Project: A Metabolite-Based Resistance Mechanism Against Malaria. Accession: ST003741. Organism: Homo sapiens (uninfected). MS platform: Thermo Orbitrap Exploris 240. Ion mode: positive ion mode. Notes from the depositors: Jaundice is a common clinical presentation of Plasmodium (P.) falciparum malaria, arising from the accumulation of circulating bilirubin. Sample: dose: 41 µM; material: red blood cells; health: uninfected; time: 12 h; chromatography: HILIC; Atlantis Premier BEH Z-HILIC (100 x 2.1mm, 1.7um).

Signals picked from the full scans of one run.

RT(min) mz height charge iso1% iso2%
15.61 796.6846 1.0e5 - - -
15.62 886.5261 2.0e5 - - -
15.62 887.1728 1.7e5 - - -
15.62 813.2682 1.3e5 - - -
15.62 896.3481 1.1e5 - - -
15.62 88.5504 7.5e4 - - -
15.64 721.1918 5.1e5 - - -
15.64 837.3856 2.7e5 - - -
15.64 839.2209 2.4e5 - - -
15.64 795.6312 2.0e5 - - -
15.64 756.5503 1.9e5 - - -
15.64 837.4405 1.9e5 - - -
15.64 798.9981 1.9e5 - - -
15.64 758.1503 1.9e5 - - -
15.64 796.6321 1.8e5 - - -
15.64 849.9924 1.8e5 3 113 -
15.64 794.6289 1.6e5 - - -
15.64 760.3478 1.1e5 - - -
15.64 849.3305 1.1e5 - - -
15.64 804.2095 9.1e4 - - -
15.65 298.1868 3.0e5 - - -
15.65 890.0579 2.5e5 - - -
15.65 805.6884 2.1e5 - - -
15.65 858.1697 2.1e5 - - -
15.65 794.5775 2.1e5 - - -
15.65 755.0492 1.9e5 - - -
15.65 840.1097 1.9e5 - - -
15.65 892.5284 1.6e5 1 75 -
15.65 758.3506 1.5e5 - - -
15.65 795.0517 1.2e5 - - -
15.67 797.7890 2.6e5 - - -
15.67 756.4009 2.4e5 - - -
15.67 840.8887 1.7e5 - - -
15.67 794.1036 1.6e5 - - -
15.67 849.7716 1.3e5 - - -
15.67 61.0395 9.7e4 - - -
15.68 858.3377 2.5e5 - - -
15.68 842.7207 2.2e5 - - -
15.68 890.2934 2.1e5 - - -
15.68 839.6646 1.7e5 - - -
